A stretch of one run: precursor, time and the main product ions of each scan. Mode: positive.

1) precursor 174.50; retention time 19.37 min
57.070 36 | 65.038 168 | 66.044 71 | 73.066 55 | 93.035 42 |
93.071 56 | 102.092 35 | 105.070 51 | 115.054 43 | 121.030 255 |
122.033 50 | 133.066 47 | 135.045 84 | 135.099 93 | 143.079 40 |
147.097 37 | 149.024 999 | 150.027 267 | 151.031 41 | 152.146 39 |
157.091 35 | 158.098 47 | 158.155 299 | 162.116 69 | 163.042 57 |
163.122 46 | 170.096 69 | 171.147 43

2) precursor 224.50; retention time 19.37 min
57.071 35 | 65.039 49 | 93.034 32 | 121.029 132 | 149.024 999 |
150.027 122 | 205.159 101 | 219.173 36 | 220.180 38

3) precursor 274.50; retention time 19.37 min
57.070 35 | 121.028 70 | 149.022 999 | 150.025 244 | 205.085 88

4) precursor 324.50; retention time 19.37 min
91.053 45 | 112.894 42 | 119.047 40 | 133.099 40 | 147.078 95 |
149.022 141 | 175.109 62 | 205.086 41 | 212.238 39 | 227.199 69 |
264.268 55 | 279.155 44 | 279.232 102 | 291.238 44 | 297.238 58 |
300.989 47 | 301.139 646 | 302.142 108 | 304.298 130 | 305.249 65 |
305.301 43 | 307.252 90 | 311.220 44 | 316.285 42 | 317.113 999 |
318.115 231 | 319.113 150 | 321.121 50

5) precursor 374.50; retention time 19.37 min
106.085 334 | 129.018 430 | 149.023 999 | 163.072 315 | 185.080 703 |
195.135 180 | 227.200 772 | 259.154 390 | 273.068 269 | 279.228 203 |
299.167 232 | 307.266 203 | 317.249 179 | 329.247 187 | 331.264 268 |
333.279 188 | 349.274 314 | 355.069 480 | 355.277 278 | 356.390 195 |
358.235 205 | 361.220 270 | 361.285 304 | 362.238 241 | 365.281 222 |
368.316 944 | 369.316 268 | 371.238 328

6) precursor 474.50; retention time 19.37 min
181.050 459 | 207.063 246 | 227.199 305 | 235.060 326 | 253.073 920 |
309.133 849 | 341.307 975 | 383.208 999 | 384.216 252 | 387.325 327 |
401.329 250 | 403.321 349 | 411.328 219 | 421.331 215 | 427.321 245 |
429.088 277 | 429.335 404 | 445.126 359 | 445.330 400 | 447.343 649 |
455.354 221 | 457.276 699 | 458.290 219 | 459.271 474 | 461.324 526 |
463.339 541 | 464.315 544 | 465.341 635

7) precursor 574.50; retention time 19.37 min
149.023 42 | 205.085 54 | 279.156 131 | 279.231 42 | 301.139 575 |
302.142 153 | 317.114 999 | 318.117 238 | 319.112 131 | 519.404 48 |
535.396 46 | 549.373 42 | 550.627 141 | 551.310 93 | 551.393 41 |
551.633 54 | 558.240 41 | 559.399 40 | 559.465 83 | 561.483 78 |
562.327 219 | 563.341 97 | 564.338 86 | 565.348 52 | 567.309 76 |
569.432 66 | 570.407 39 | 571.333 46

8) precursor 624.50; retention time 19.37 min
184.076 207 | 221.082 172 | 355.072 712 | 356.074 204 | 357.064 179 |
600.481 147 | 601.479 146 | 603.421 219 | 603.516 147 | 605.241 150 |
605.352 171 | 606.289 164 | 607.229 157 | 607.379 271 | 607.434 141 |
608.378 158 | 608.464 164 | 609.295 154 | 609.437 242 | 610.186 999 |
611.183 708 | 612.183 532 | 613.184 169 | 615.436 510 | 616.433 204 |
617.448 307 | 619.484 442 | 621.404 374

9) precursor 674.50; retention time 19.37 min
184.074 764 | 309.278 285 | 341.023 334 | 383.207 308 | 429.093 514 |
431.091 327 | 459.180 396 | 461.362 420 | 546.346 267 | 651.283 436 |
651.438 680 | 652.413 279 | 653.429 999 | 654.430 450 | 655.386 989 |
656.399 341 | 657.373 416 | 658.479 291 | 659.414 452 | 661.403 464 |
661.455 500 | 663.414 625 | 664.463 294 | 665.201 318 | 665.424 934 |
666.427 566 | 667.431 318 | 668.363 320

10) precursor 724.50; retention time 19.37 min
184.074 905 | 185.077 73 | 542.469 64 | 685.478 63 | 700.503 88 |
701.390 59 | 701.544 191 | 702.547 97 | 703.570 999 | 704.429 107 |
704.577 530 | 705.485 62 | 705.576 112 | 706.470 112 | 708.473 182 |
709.447 224 | 710.453 80 | 711.458 88 | 712.302 76 | 714.443 71 |
715.428 65 | 716.515 106 | 717.376 68 | 717.571 59 | 719.474 86 |
720.565 59 | 721.466 95 | 722.505 496

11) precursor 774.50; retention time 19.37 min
133.085 99 | 177.111 62 | 184.072 326 | 562.314 61 | 605.235 65 |
749.508 174 | 750.507 98 | 751.523 65 | 752.449 58 | 752.529 140 |
753.480 118 | 754.473 121 | 756.549 248 | 757.545 109 | 758.215 167 |
759.205 99 | 760.234 63 | 760.559 63 | 763.490 66 | 764.370 61 |
764.488 105 | 766.394 103 | 766.530 999 | 767.529 739 | 768.534 237 |
770.510 56 | 771.343 64 | 772.478 117

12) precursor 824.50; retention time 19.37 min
133.086 31 | 184.071 32 | 284.333 34 | 461.321 30 | 793.529 71 |
804.435 30 | 806.579 51 | 807.552 77 | 809.454 31 | 810.556 999 |
811.555 442 | 812.557 178 | 813.555 49 | 814.541 78 | 816.559 39 |
817.482 72 | 817.608 40 | 818.500 87 | 819.518 46 | 820.529 47 |
821.603 40

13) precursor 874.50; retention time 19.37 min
133.088 31 | 284.333 42 | 479.263 49 | 495.242 58 | 562.324 42 |
575.505 35 | 577.520 33 | 603.533 45 | 616.454 30 | 669.467 31 |
837.573 96 | 852.570 46 | 852.785 30 | 854.587 999 | 855.583 558 |
856.592 212 | 857.338 30 | 858.578 30 | 861.559 30 | 862.320 32 |
863.480 34 | 864.635 32 | 864.848 35 | 869.561 166 | 870.561 77 |
871.412 39 | 871.583 59 | 872.545 39

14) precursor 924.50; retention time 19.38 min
284.331 69 | 479.267 124 | 482.327 63 | 495.240 133 | 562.341 97 |
620.447 59 | 694.361 114 | 750.353 59 | 766.316 59 | 900.569 79 |
901.617 94 | 902.562 58 | 904.559 58 | 905.570 68 | 906.256 83 |
906.486 76 | 907.262 141 | 913.594 116 | 914.598 87 | 919.546 999 |
920.018 70 | 920.542 607 | 920.648 156 | 921.542 259 | 921.667 105 |
922.018 138 | 922.517 120 | 922.629 91

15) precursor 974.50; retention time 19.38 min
112.892 130 | 479.274 193 | 482.324 252 | 495.231 316 | 504.309 153 |
517.229 113 | 530.330 157 | 562.314 226 | 856.148 200 | 902.226 160 |
904.251 160 | 950.836 117 | 956.138 117 | 956.854 211 | 957.532 117 |
958.139 188 | 958.599 141 | 960.162 212 | 961.596 356 | 961.933 188 |
963.565 999 | 964.571 666 | 965.563 546 | 966.120 143 | 966.574 214 |
968.496 143 | 970.145 118 | 972.564 155

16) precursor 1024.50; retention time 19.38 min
558.237 276 | 562.316 180 | 563.206 165 | 563.315 247 | 564.322 208 |
590.508 170 | 1001.073 146 | 1001.663 440 | 1002.485 147 | 1007.585 999 |
1007.984 147 | 1008.107 239 | 1008.613 592 | 1009.446 147 | 1009.592 706 |
1010.532 147 | 1011.457 258 | 1011.610 147 | 1011.686 479 | 1012.490 184 |
1012.877 331 | 1015.551 240 | 1016.431 148 | 1017.695 148 | 1018.630 223 |
1020.049 407 | 1020.575 665 | 1022.555 296

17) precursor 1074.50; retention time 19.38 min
284.326 404 | 482.311 412 | 562.320 811 | 563.321 367 | 564.310 282 |
1050.626 440 | 1051.600 752 | 1051.857 330 | 1052.671 806 | 1053.646 441 |
1053.926 889 | 1054.666 276 | 1054.915 582 | 1055.721 276 | 1057.604 387 |
1058.620 442 | 1061.815 221 | 1062.588 277 | 1063.776 221 | 1065.582 776 |
1066.292 222 | 1067.298 499 | 1067.632 721 | 1067.935 222 | 1068.082 277 |
1068.638 999 | 1069.366 278 | 1070.553 306

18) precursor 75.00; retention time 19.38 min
51.021 117 | 53.001 183 | 53.036 33 | 55.054 30 | 56.048 37 |
57.065 65 | 59.048 999 | 60.049 82 | 61.028 71 | 65.041 47 |
67.048 44 | 69.042 154 | 70.064 61 | 72.044 31 | 72.080 80

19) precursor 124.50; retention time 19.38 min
58.066 241 | 59.050 151 | 59.074 51 | 65.039 823 | 66.044 86 |
72.082 97 | 73.065 98 | 77.039 64 | 79.055 41 | 80.026 121 |
81.071 41 | 91.055 55 | 92.053 39 | 93.035 312 | 94.037 43 |
108.082 36 | 109.013 43 | 114.091 51 | 117.091 48 | 118.088 342 |
121.030 999 | 122.030 39 | 122.096 54

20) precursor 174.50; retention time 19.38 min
65.039 181 | 66.043 53 | 69.070 35 | 73.065 75 | 91.054 50 |
93.034 54 | 102.093 46 | 105.072 49 | 112.895 45 | 120.083 41 |
121.030 186 | 121.094 36 | 122.030 68 | 130.066 45 | 133.065 55 |
135.045 150 | 135.109 59 | 149.025 999 | 150.028 291 | 157.096 52 |
158.097 41 | 158.154 452 | 159.161 38 | 162.112 75 | 163.042 77 |
163.125 49 | 169.075 37 | 170.095 100

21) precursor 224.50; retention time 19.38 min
65.039 30 | 121.028 139 | 149.022 999 | 150.026 100 | 159.067 42 |
177.053 31 | 205.159 63 | 207.165 37 | 217.111 37 | 219.170 34 |
220.179 42

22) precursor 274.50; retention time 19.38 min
57.070 37 | 121.030 64 | 149.023 999 | 150.026 203 | 205.085 85

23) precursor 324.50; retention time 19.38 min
59.061 76 | 133.094 39 | 147.079 143 | 149.024 148 | 175.114 100 |
205.091 55 | 227.205 78 | 253.144 41 | 264.272 74 | 265.266 42 |
279.162 43 | 279.234 149 | 280.236 54 | 287.225 51 | 295.242 50 |
297.247 80 | 301.144 800 | 302.146 188 | 304.299 147 | 305.228 54 |
305.299 42 | 306.276 59 | 307.263 98 | 317.118 999 | 318.120 309 |
319.115 131 | 319.228 40 | 320.234 57

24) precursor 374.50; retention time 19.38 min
106.085 432 | 129.018 268 | 135.116 259 | 149.023 625 | 163.074 372 |
167.035 148 | 177.127 168 | 185.079 477 | 221.156 204 | 227.198 895 |
228.204 156 | 259.151 254 | 273.068 454 | 299.159 173 | 307.264 157 |
313.253 174 | 331.261 300 | 333.277 158 | 335.272 239 | 341.094 161 |
341.247 148 | 353.316 150 | 355.276 410 | 361.220 274 | 365.260 349 |
368.314 999 | 369.315 352 | 370.316 153

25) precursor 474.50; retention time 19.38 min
181.051 288 | 227.200 258 | 235.060 260 | 253.072 695 | 309.132 590 |
341.020 454 | 341.305 999 | 342.313 209 | 383.205 711 | 401.329 263 |
403.319 205 | 409.312 212 | 411.325 227 | 421.325 201 | 429.086 193 |
429.334 313 | 437.335 241 | 445.119 372 | 445.331 365 | 447.347 589 |
455.349 323 | 457.269 570 | 459.279 376 | 461.319 444 | 463.340 671 |
464.313 567 | 465.345 663 | 466.353 215

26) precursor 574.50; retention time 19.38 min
279.163 95 | 301.142 999 | 302.142 220 | 317.115 957 | 318.121 186 |
319.115 103 | 503.252 226 | 519.405 99 | 539.402 98 | 550.623 406 |
551.312 203 | 551.630 137 | 556.452 138 | 558.232 108 | 559.404 125 |
559.462 201 | 560.474 110 | 561.324 168 | 561.478 179 | 562.327 937 |
563.327 542 | 564.334 221 | 565.342 186 | 567.288 114 | 567.351 122 |
568.303 137 | 569.308 134 | 571.341 141

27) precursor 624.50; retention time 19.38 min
184.074 210 | 221.084 184 | 281.251 168 | 355.070 680 | 356.072 247 |
600.473 170 | 601.494 184 | 602.393 188 | 603.398 170 | 605.242 188 |
607.373 301 | 607.446 205 | 608.379 276 | 609.472 279 | 610.185 999 |
610.437 169 | 611.183 757 | 611.362 271 | 612.180 720 | 613.181 278 |
615.193 155 | 615.441 425 | 616.184 253 | 616.447 173 | 617.443 380 |
619.474 422 | 620.447 177 | 621.401 275

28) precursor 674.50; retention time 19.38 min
165.091 276 | 184.073 772 | 341.017 237 | 355.067 348 | 429.088 576 |
616.167 242 | 651.462 336 | 652.388 403 | 653.444 875 | 654.432 462 |
655.396 857 | 656.386 270 | 656.485 299 | 657.303 269 | 657.370 454 |
658.402 270 | 661.443 531 | 662.415 386 | 663.202 260 | 663.422 753 |
664.435 521 | 665.193 311 | 665.417 999 | 666.434 242 | 667.447 339 |
668.453 446 | 669.352 399 | 672.400 312

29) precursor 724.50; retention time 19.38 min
133.085 59 | 184.072 827 | 429.238 79 | 562.326 62 | 701.419 101 |
701.545 113 | 702.411 74 | 703.492 83 | 703.575 999 | 704.578 510 |
705.466 103 | 705.579 163 | 706.466 81 | 706.531 72 | 707.186 59 |
707.398 71 | 709.388 64 | 709.450 212 | 710.440 97 | 711.394 69 |
711.456 67 | 713.374 99 | 714.465 54 | 717.400 100 | 718.537 87 |
721.455 125 | 722.496 525 | 724.507 80

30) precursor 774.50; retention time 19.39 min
133.084 40 | 177.111 39 | 184.072 170 | 284.330 48 | 291.231 41 |
562.324 44 | 749.502 129 | 751.396 59 | 751.494 45 | 752.493 63 |
753.317 40 | 753.482 109 | 756.558 136 | 757.552 116 | 758.235 71 |
758.549 92 | 759.211 44 | 759.554 55 | 760.217 62 | 760.577 51 |
762.230 40 | 765.465 51 | 766.528 999 | 767.531 519 | 768.538 238 |
769.637 48 | 770.489 81 | 772.477 77

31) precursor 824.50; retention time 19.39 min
184.071 37 | 562.318 33 | 793.526 54 | 794.535 58 | 795.537 37 |
802.507 31 | 803.432 34 | 804.286 46 | 804.562 31 | 806.166 39 |
806.564 78 | 807.583 52 | 808.529 57 | 810.560 999 | 811.563 489 |
812.557 196 | 813.563 35 | 814.499 39 | 814.560 42 | 815.507 30 |
816.497 30 | 816.838 34 | 817.487 46 | 817.577 30 | 818.505 38 |
820.525 38

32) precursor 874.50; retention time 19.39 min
133.087 46 | 558.232 51 | 562.330 74 | 680.413 36 | 837.548 93 |
850.644 42 | 850.791 34 | 851.512 38 | 851.676 34 | 852.604 32 |
852.803 34 | 853.700 41 | 854.583 999 | 855.468 37 | 855.581 520 |
856.334 34 | 856.579 221 | 857.521 63 | 859.541 79 | 859.634 49 |
862.545 36 | 863.629 46 | 865.560 36 | 869.572 129 | 870.540 83 |
871.491 44 | 871.635 35 | 872.555 33

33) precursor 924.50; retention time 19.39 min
284.331 122 | 429.105 88 | 479.266 186 | 482.329 138 | 495.240 206 |
562.325 264 | 627.539 237 | 628.534 111 | 690.389 145 | 692.387 117 |
694.385 136 | 826.270 117 | 900.631 323 | 901.509 89 | 906.278 100 |
906.833 122 | 912.559 123 | 914.104 111 | 914.586 162 | 919.543 999 |
920.534 820 | 920.644 135 | 921.043 135 | 921.553 219 | 921.648 101 |
922.011 152 | 922.226 112 | 922.600 269

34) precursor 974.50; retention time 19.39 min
482.325 258 | 495.236 333 | 496.238 151 | 562.320 301 | 563.334 235 |
842.224 210 | 900.206 162 | 951.563 236 | 952.571 222 | 952.677 335 |
953.174 250 | 954.617 209 | 954.881 278 | 956.619 168 | 957.597 195 |
958.739 196 | 961.491 350 | 961.587 250 | 962.154 168 | 963.553 999 |
963.630 155 | 964.569 957 | 964.899 154 | 965.560 645 | 966.587 195 |
967.603 168 | 967.712 195 | 972.590 252

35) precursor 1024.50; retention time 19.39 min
524.367 227 | 546.357 451 | 558.233 483 | 562.328 999 | 563.211 220 |
563.324 472 | 983.825 218 | 1002.126 332 | 1002.575 257 | 1003.599 478 |
1004.617 257 | 1005.806 184 | 1006.558 258 | 1006.895 184 | 1007.583 833 |
1008.597 446 | 1008.791 258 | 1009.530 221 | 1009.610 536 | 1011.188 332 |
1011.603 539 | 1011.996 258 | 1013.625 223 | 1014.686 223 | 1015.468 185 |
1015.944 185 | 1019.585 185 | 1021.508 297

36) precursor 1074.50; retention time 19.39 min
546.370 193 | 558.240 255 | 562.337 648 | 563.321 212 | 810.277 360 |
944.211 194 | 956.143 395 | 1006.975 321 | 1050.689 369 | 1051.598 410 |
1052.603 370 | 1053.126 287 | 1053.594 331 | 1053.663 247 | 1053.932 659 |
1054.740 310 | 1054.936 557 | 1055.278 186 | 1055.437 205 | 1056.667 410 |
1058.652 249 | 1059.662 248 | 1064.453 247 | 1065.539 186 | 1066.671 999 |
1069.548 269 | 1070.565 248 | 1072.619 207

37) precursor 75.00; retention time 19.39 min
53.003 144 | 53.040 88 | 57.058 55 | 58.873 30 | 59.049 999 |
60.050 76 | 60.081 45 | 61.034 83 | 63.997 31 | 69.045 185 |
70.066 101 | 72.080 70

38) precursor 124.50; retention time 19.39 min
51.023 37 | 58.066 211 | 59.049 144 | 59.072 63 | 65.039 999 |
66.043 75 | 70.066 33 | 72.080 65 | 73.065 102 | 77.040 50 |
79.052 61 | 80.026 119 | 91.054 55 | 93.034 316 | 93.059 51 |
94.044 40 | 107.090 56 | 108.080 49 | 111.072 43 | 118.087 307 |
119.089 69 | 120.084 45 | 121.030 949 | 122.033 48 | 122.095 53

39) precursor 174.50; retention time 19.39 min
65.037 154 | 66.040 67 | 73.063 48 | 77.039 38 | 79.054 40 |
80.023 35 | 91.052 58 | 93.033 65 | 93.065 42 | 102.090 39 |
105.069 60 | 107.048 47 | 119.048 55 | 120.052 56 | 121.028 289 |
122.033 56 | 130.065 48 | 135.042 91 | 135.096 51 | 149.023 999 |
150.026 252 | 151.030 62 | 158.092 53 | 158.154 231 | 161.098 48 |
162.115 69 | 163.036 47 | 163.126 39

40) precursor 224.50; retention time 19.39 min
57.069 41 | 65.037 53 | 121.026 156 | 129.067 32 | 145.098 36 |
149.022 999 | 150.026 147 | 159.065 38 | 177.056 32 | 177.128 36 |
193.150 30 | 205.158 208 | 206.158 36 | 207.167 43 | 215.097 35 |
217.106 51 | 220.183 59 | 222.114 38

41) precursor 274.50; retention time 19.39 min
121.029 49 | 149.023 999 | 150.026 158 | 205.087 73

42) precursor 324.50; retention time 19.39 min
59.060 58 | 81.070 42 | 91.055 73 | 112.897 53 | 147.081 77 |
149.024 130 | 175.110 123 | 212.245 50 | 227.202 123 | 264.268 78 |
279.164 50 | 279.233 162 | 280.234 44 | 295.229 51 | 297.246 81 |
300.997 81 | 301.143 790 | 302.148 157 | 302.276 44 | 304.303 161 |
305.306 49 | 307.264 71 | 313.257 44 | 317.117 999 | 318.121 242 |
319.120 129 | 319.230 61 | 321.301 43

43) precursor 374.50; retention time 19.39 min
106.087 206 | 107.082 124 | 129.018 235 | 135.117 188 | 149.023 442 |
163.076 189 | 185.082 275 | 195.136 186 | 227.202 747 | 259.159 168 |
273.072 268 | 299.164 122 | 305.247 162 | 307.265 165 | 331.264 410 |
343.245 140 | 347.257 144 | 349.274 372 | 350.303 196 | 355.073 213 |
355.283 194 | 361.300 138 | 362.244 227 | 367.291 143 | 368.316 999 |
369.322 298 | 370.322 120 | 371.223 140

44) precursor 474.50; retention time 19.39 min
181.049 276 | 207.065 255 | 209.082 179 | 227.199 219 | 253.071 609 |
309.132 508 | 341.019 323 | 341.305 999 | 342.306 215 | 383.206 576 |
384.210 173 | 403.320 240 | 421.330 185 | 427.325 173 | 429.090 224 |
429.334 250 | 437.335 237 | 445.119 305 | 445.330 355 | 447.343 487 |
455.346 323 | 457.262 579 | 458.273 171 | 459.277 333 | 461.317 486 |
463.342 465 | 464.322 611 | 465.341 579

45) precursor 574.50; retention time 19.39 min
104.107 58 | 279.161 101 | 279.231 80 | 301.144 626 | 302.145 138 |
317.117 776 | 318.120 166 | 319.115 102 | 503.255 191 | 504.261 82 |
519.394 65 | 550.632 175 | 551.314 62 | 551.632 90 | 556.446 65 |
558.234 76 | 559.472 131 | 560.478 55 | 561.376 53 | 561.489 126 |
562.329 999 | 563.334 569 | 564.335 187 | 565.345 122 | 567.303 80 |
568.379 67 | 571.341 85 | 572.353 85

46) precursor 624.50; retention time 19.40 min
184.074 273 | 221.087 169 | 281.052 147 | 355.071 565 | 356.073 277 |
357.071 206 | 562.336 229 | 600.464 169 | 601.476 184 | 602.481 191 |
603.443 170 | 605.412 205 | 607.378 282 | 609.455 210 | 610.185 999 |
611.184 681 | 611.369 281 | 612.184 410 | 613.206 404 | 613.387 329 |
615.438 644 | 616.445 222 | 617.186 159 | 617.452 347 | 618.433 194 |
619.390 198 | 619.484 240 | 621.389 290

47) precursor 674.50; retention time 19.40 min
184.073 934 | 429.092 498 | 562.329 453 | 616.199 298 | 635.438 412 |
651.253 361 | 653.418 774 | 654.448 340 | 655.394 921 | 656.398 694 |
656.504 478 | 657.350 353 | 657.488 488 | 658.472 318 | 659.397 445 |
660.405 431 | 661.426 594 | 662.470 492 | 663.432 605 | 664.458 469 |
665.275 318 | 665.421 999 | 666.419 321 | 667.468 458 | 670.467 378 |
671.493 565

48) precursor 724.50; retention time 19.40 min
133.086 45 | 177.113 48 | 184.073 675 | 185.074 72 | 562.321 60 |
589.257 48 | 682.453 74 | 700.491 52 | 701.410 64 | 701.555 106 |
702.516 60 | 703.572 999 | 704.570 430 | 705.469 119 | 705.583 149 |
708.473 50 | 709.433 100 | 710.439 113 | 711.321 52 | 711.505 99 |
714.210 79 | 714.434 98 | 715.322 42 | 715.505 80 | 719.383 46 |
721.429 110 | 721.477 49 | 722.496 540

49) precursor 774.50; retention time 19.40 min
133.086 52 | 184.076 157 | 284.338 39 | 307.260 43 | 479.269 31 |
558.237 37 | 562.335 89 | 563.343 32 | 705.479 36 | 749.504 106 |
750.508 80 | 751.526 41 | 752.534 46 | 754.500 61 | 755.111 34 |
756.551 85 | 757.570 75 | 758.237 89 | 759.235 51 | 760.218 79 |
761.649 34 | 762.912 31 | 766.534 999 | 767.537 503 | 768.534 178 |
769.557 76 | 772.311 41 | 772.524 64

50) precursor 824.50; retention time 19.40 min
133.087 36 | 184.074 30 | 479.263 35 | 503.260 33 | 562.326 46 |
563.335 42 | 793.539 87 | 794.545 51 | 802.590 49 | 804.523 61 |
806.568 42 | 807.569 41 | 810.563 999 | 811.560 468 | 812.571 159 |
813.560 62 | 814.539 32 | 817.493 30 | 818.493 33 | 818.591 33 |
819.501 34 | 820.584 34

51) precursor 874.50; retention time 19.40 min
133.088 44 | 284.333 31 | 291.230 52 | 560.484 36 | 562.318 103 |
563.338 31 | 603.537 46 | 627.545 47 | 652.503 48 | 660.411 46 |
717.405 33 | 837.547 42 | 852.805 36 | 854.588 999 | 855.584 591 |
856.584 158 | 857.538 57 | 857.607 32 | 858.476 36 | 859.562 36 |
860.497 32 | 861.484 55 | 862.499 35 | 864.572 67 | 867.511 48 |
869.549 118 | 870.544 120 | 871.552 57

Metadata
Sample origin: Homo sapiens
Instrument: TripleTOF 5600+
Study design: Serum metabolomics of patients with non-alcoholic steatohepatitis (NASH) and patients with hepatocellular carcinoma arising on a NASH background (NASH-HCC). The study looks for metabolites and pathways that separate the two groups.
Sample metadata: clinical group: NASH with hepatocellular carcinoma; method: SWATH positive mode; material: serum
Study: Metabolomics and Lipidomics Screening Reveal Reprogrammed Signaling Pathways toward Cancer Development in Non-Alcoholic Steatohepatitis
